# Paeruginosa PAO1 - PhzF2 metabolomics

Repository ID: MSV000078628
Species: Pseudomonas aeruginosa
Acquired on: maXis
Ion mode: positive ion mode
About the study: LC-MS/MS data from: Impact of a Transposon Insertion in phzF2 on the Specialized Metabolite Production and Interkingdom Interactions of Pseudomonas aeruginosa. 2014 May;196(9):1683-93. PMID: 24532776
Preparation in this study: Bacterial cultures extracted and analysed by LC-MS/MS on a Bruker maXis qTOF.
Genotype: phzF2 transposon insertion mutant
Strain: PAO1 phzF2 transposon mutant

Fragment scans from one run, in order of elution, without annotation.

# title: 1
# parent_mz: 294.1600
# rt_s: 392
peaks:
103.055[160]
115.958[68]
120.081[1000]
121.082[81]
131.048[65]
141.964[78]
166.088[309]
167.091[124]
191.058[75]
265.048[72]
$$$$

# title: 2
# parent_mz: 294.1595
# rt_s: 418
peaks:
96.113[73]
100.035[70]
115.959[115]
119.024[94]
120.000[84]
120.081[1000]
148.083[91]
149.062[77]
166.087[469]
230.143[73]
$$$$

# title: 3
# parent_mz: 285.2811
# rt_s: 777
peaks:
109.053[59]
110.032[59]
128.984[65]
129.106[65]
135.030[346]
152.056[1000]
153.043[213]
165.147[62]
212.085[62]
242.210[65]
$$$$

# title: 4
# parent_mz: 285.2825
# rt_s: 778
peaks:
109.051[46]
110.035[76]
113.051[48]
135.031[233]
136.033[48]
136.061[97]
146.075[50]
152.057[1000]
153.040[133]
153.059[91]
$$$$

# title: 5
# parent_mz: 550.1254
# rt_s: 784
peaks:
97.029[112]
98.032[116]
112.051[1000]
116.071[89]
130.088[85]
152.058[108]
174.026[96]
181.058[154]
225.059[96]
323.086[104]
$$$$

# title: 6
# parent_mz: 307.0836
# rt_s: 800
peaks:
97.028[138]
119.034[46]
120.083[42]
135.031[101]
136.062[841]
137.062[80]
140.077[47]
152.057[1000]
153.059[150]
268.101[42]
$$$$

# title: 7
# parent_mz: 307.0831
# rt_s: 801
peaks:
97.027[99]
110.034[38]
129.105[25]
135.030[160]
136.063[682]
137.065[61]
152.058[1000]
153.059[113]
250.097[40]
268.099[29]
$$$$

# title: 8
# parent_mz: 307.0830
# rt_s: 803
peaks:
94.039[43]
97.030[161]
98.062[67]
110.036[90]
119.036[93]
135.030[228]
136.062[626]
137.065[136]
152.057[1000]
153.059[64]
$$$$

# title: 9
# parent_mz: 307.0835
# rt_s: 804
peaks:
97.030[153]
104.068[72]
110.036[89]
135.029[142]
136.062[743]
152.058[1000]
153.061[113]
188.120[72]
238.928[67]
244.138[75]
$$$$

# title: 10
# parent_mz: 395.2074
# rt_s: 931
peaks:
116.071[279]
128.108[1000]
129.106[165]
130.052[117]
136.076[126]
162.076[134]
188.069[123]
207.105[137]
230.139[209]
233.155[117]
$$$$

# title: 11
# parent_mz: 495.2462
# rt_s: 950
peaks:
114.092[239]
127.036[107]
185.165[135]
213.159[228]
216.119[96]
234.131[144]
241.152[149]
259.116[1000]
260.122[194]
297.182[99]
$$$$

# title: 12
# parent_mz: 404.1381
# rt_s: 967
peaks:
59.900[105]
98.984[131]
110.073[98]
136.062[1000]
137.004[88]
137.067[108]
190.133[85]
197.130[85]
201.125[85]
212.126[78]
$$$$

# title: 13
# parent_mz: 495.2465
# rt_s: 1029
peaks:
101.070[67]
129.103[114]
188.061[67]
227.170[67]
230.141[91]
259.117[1000]
260.120[146]
261.117[86]
282.108[69]
322.150[67]
$$$$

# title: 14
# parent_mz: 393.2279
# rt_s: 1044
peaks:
112.079[106]
114.092[110]
128.107[1000]
132.085[85]
138.051[121]
227.038[89]
230.084[92]
230.139[273]
253.035[89]
309.178[117]
$$$$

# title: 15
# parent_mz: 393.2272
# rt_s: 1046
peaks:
114.092[82]
128.107[1000]
153.120[51]
164.110[129]
212.127[66]
214.106[72]
217.098[88]
227.175[64]
230.139[117]
248.149[98]
$$$$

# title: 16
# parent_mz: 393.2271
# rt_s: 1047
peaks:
114.093[100]
120.082[128]
121.092[60]
128.107[1000]
129.111[102]
150.089[117]
183.118[66]
187.107[66]
230.139[308]
309.180[97]
$$$$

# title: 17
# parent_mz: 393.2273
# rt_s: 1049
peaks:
112.076[84]
114.092[253]
128.106[1000]
129.108[221]
132.109[88]
143.122[84]
160.094[84]
164.108[136]
186.167[88]
215.139[84]
$$$$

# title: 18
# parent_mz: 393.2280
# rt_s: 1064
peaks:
114.091[1000]
115.094[120]
127.039[122]
128.108[901]
150.093[103]
160.096[103]
198.111[95]
212.127[99]
216.124[473]
230.139[127]
$$$$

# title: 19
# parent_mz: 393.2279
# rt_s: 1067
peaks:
100.113[85]
114.092[464]
115.096[50]
128.108[1000]
164.105[68]
180.104[53]
216.122[135]
230.139[132]
273.183[86]
309.181[75]
$$$$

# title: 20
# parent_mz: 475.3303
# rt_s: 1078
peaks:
102.057[79]
110.094[88]
156.066[73]
183.153[101]
225.119[73]
263.146[73]
264.139[73]
273.113[73]
401.238[76]
475.327[1000]
$$$$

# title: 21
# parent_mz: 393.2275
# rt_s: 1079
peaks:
114.092[1000]
115.095[123]
128.106[107]
132.101[279]
150.092[166]
151.099[126]
174.112[233]
216.123[390]
273.187[129]
309.177[160]
$$$$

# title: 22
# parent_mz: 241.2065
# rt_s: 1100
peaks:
95.088[120]
102.092[65]
123.117[1000]
124.119[110]
139.112[81]
140.144[288]
142.089[65]
151.077[60]
158.125[63]
185.116[118]
$$$$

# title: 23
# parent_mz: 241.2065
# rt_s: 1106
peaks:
95.085[81]
102.094[52]
123.117[1000]
124.119[134]
139.107[84]
140.144[222]
141.147[124]
158.078[54]
204.136[54]
223.172[57]
$$$$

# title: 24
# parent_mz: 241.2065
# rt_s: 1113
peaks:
95.084[91]
105.071[81]
123.117[1000]
124.019[51]
124.121[127]
125.051[49]
140.144[271]
172.947[49]
188.972[59]
203.132[74]
$$$$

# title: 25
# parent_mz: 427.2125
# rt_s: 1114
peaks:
111.841[104]
114.092[1000]
115.096[134]
151.097[108]
162.091[271]
166.085[223]
208.097[212]
209.105[119]
216.122[201]
261.160[130]
$$$$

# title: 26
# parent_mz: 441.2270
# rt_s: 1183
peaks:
120.081[141]
128.107[1000]
129.111[149]
162.090[109]
164.102[105]
166.090[214]
208.095[163]
219.168[101]
222.100[91]
230.139[210]
$$$$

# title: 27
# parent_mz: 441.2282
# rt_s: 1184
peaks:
100.112[155]
128.108[1000]
129.111[235]
152.105[123]
162.090[253]
164.113[144]
166.089[116]
208.098[177]
230.141[289]
244.096[173]
$$$$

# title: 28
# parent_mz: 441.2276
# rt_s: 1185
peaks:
99.043[77]
120.083[135]
128.107[1000]
129.111[160]
162.093[95]
166.086[98]
208.095[129]
230.137[181]
247.182[114]
248.952[104]
$$$$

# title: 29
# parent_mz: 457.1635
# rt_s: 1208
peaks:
121.083[50]
143.120[63]
180.095[53]
196.110[53]
206.031[50]
206.091[74]
246.131[61]
365.106[95]
383.119[82]
457.159[1000]
$$$$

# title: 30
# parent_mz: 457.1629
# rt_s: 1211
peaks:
128.116[62]
208.108[62]
224.082[72]
229.149[69]
239.098[82]
283.158[66]
365.115[85]
383.116[134]
439.148[89]
457.160[1000]
$$$$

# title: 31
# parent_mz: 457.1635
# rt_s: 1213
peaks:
164.106[58]
174.033[58]
198.047[64]
218.051[64]
240.202[66]
283.114[64]
339.147[61]
383.137[169]
424.217[72]
457.160[1000]
$$$$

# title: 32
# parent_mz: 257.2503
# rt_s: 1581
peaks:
130.065[100]
158.060[117]
158.889[66]
159.069[1000]
162.055[351]
172.075[209]
175.065[69]
186.092[424]
200.108[74]
214.123[61]
$$$$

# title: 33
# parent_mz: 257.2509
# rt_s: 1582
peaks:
116.051[48]
144.045[108]
158.062[174]
159.069[1000]
162.054[282]
172.075[295]
176.074[61]
186.092[358]
188.072[57]
214.126[62]
$$$$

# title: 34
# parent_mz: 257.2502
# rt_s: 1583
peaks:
144.044[58]
147.069[55]
158.060[141]
159.069[1000]
162.055[287]
172.076[412]
175.062[141]
186.092[403]
200.105[108]
214.122[79]
$$$$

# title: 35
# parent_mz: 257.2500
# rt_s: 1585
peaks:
130.065[72]
144.045[66]
158.061[104]
159.069[1000]
162.056[147]
172.077[164]
175.062[107]
176.071[46]
186.091[379]
242.156[51]
$$$$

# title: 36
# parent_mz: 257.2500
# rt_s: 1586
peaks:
144.045[91]
158.061[62]
159.068[1000]
162.054[384]
172.076[304]
173.083[40]
175.065[58]
186.092[371]
200.106[57]
214.122[64]
$$$$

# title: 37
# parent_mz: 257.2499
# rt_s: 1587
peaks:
120.045[58]
130.065[67]
144.043[61]
158.059[132]
159.068[1000]
162.055[288]
172.076[319]
175.064[83]
186.091[408]
200.107[71]
$$$$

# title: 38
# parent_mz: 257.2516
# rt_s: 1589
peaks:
130.066[67]
158.060[96]
159.068[1000]
162.056[241]
172.077[302]
173.085[40]
175.063[61]
186.092[264]
200.108[88]
214.122[57]
$$$$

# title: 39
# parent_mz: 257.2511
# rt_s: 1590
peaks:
116.052[45]
130.066[53]
144.045[62]
158.061[138]
159.068[1000]
162.055[272]
172.076[279]
175.062[88]
186.093[326]
242.155[64]
$$$$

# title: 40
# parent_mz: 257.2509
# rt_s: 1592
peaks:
130.066[86]
158.058[88]
159.068[1000]
162.056[345]
172.075[193]
175.064[74]
184.074[70]
186.091[329]
200.109[104]
214.125[106]
$$$$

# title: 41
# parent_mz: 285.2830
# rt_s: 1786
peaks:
46.978[69]
95.086[72]
130.065[91]
159.068[1000]
162.055[384]
172.076[300]
173.083[109]
186.090[162]
214.123[172]
270.189[97]
$$$$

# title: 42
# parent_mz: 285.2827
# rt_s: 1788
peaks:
130.065[81]
158.060[179]
159.069[1000]
162.056[420]
172.076[476]
175.061[88]
184.071[166]
186.089[290]
198.089[111]
270.188[130]
$$$$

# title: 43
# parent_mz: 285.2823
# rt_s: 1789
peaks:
144.043[90]
158.057[88]
159.068[1000]
160.075[168]
162.056[515]
172.078[590]
173.081[141]
175.063[176]
186.092[402]
270.183[85]
$$$$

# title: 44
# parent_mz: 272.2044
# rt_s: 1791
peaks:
159.069[458]
160.073[60]
168.081[39]
172.076[205]
173.082[80]
184.076[274]
185.083[155]
186.090[86]
270.185[159]
272.201[1000]
$$$$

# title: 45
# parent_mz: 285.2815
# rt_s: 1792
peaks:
130.064[87]
158.058[111]
159.068[1000]
162.056[475]
172.075[426]
176.069[84]
186.092[334]
200.107[111]
228.138[87]
270.184[115]
$$$$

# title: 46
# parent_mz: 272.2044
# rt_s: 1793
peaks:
159.069[543]
160.073[88]
168.081[25]
172.076[235]
173.084[65]
184.075[192]
185.084[108]
186.091[57]
270.185[65]
272.201[1000]
$$$$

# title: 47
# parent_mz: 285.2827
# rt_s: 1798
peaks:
130.066[69]
144.043[144]
159.068[1000]
161.084[66]
162.055[427]
172.075[259]
173.086[89]
186.092[289]
200.108[83]
214.119[69]
$$$$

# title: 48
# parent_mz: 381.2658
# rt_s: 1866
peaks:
89.095[68]
111.073[82]
171.063[870]
171.110[68]
172.069[116]
173.078[277]
321.235[72]
333.007[96]
354.156[72]
381.261[1000]
$$$$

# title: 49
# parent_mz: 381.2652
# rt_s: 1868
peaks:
103.057[61]
107.964[64]
127.037[61]
171.065[953]
172.065[181]
173.079[222]
174.082[108]
302.164[58]
324.326[47]
381.263[1000]
$$$$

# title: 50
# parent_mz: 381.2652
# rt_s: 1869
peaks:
124.044[81]
171.064[1000]
172.064[333]
173.081[179]
174.085[94]
261.117[81]
265.132[98]
321.190[90]
324.325[77]
381.262[961]
$$$$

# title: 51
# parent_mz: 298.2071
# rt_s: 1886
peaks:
102.055[296]
155.141[72]
159.067[1000]
160.072[147]
172.075[874]
173.082[219]
185.084[111]
186.092[92]
197.152[268]
198.090[96]
$$$$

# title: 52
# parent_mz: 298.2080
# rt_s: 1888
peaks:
95.085[116]
102.056[211]
113.060[80]
158.061[94]
159.068[1000]
160.073[197]
172.076[643]
173.083[191]
185.086[125]
197.152[458]
$$$$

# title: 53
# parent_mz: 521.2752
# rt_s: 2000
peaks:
104.991[81]
187.069[53]
205.086[59]
206.085[59]
351.141[1000]
352.144[209]
353.143[134]
379.169[238]
380.174[56]
519.299[59]
$$$$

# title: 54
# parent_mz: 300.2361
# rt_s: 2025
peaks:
159.072[153]
160.071[37]
172.076[65]
173.082[53]
184.076[95]
184.208[44]
185.088[121]
186.089[60]
298.218[73]
300.233[1000]
$$$$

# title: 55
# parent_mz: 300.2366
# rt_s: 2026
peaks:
141.067[164]
159.068[1000]
172.074[437]
173.083[266]
184.077[727]
185.087[172]
186.093[242]
255.164[188]
298.217[320]
298.355[180]
$$$$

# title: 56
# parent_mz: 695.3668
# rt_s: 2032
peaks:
116.082[53]
189.005[48]
252.052[46]
385.231[127]
525.228[1000]
526.228[185]
527.240[48]
561.292[48]
$$$$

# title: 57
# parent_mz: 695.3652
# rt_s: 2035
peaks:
104.995[69]
158.961[62]
173.056[59]
251.051[103]
525.086[59]
525.228[1000]
526.231[358]
526.335[65]
527.237[106]
695.356[530]
$$$$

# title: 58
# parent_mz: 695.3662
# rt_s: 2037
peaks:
203.022[50]
233.116[42]
252.267[39]
287.113[42]
379.165[48]
525.228[1000]
526.233[291]
527.235[131]
528.234[42]
695.361[399]
$$$$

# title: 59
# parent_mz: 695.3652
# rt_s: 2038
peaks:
251.057[64]
288.932[41]
369.183[33]
487.208[31]
524.827[34]
525.230[1000]
526.235[320]
527.232[62]
528.235[41]
695.361[354]
$$$$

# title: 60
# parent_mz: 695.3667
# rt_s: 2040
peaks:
131.982[30]
153.130[31]
251.049[31]
377.326[36]
379.159[40]
403.241[31]
525.231[1000]
526.237[176]
527.242[46]
695.365[255]
$$$$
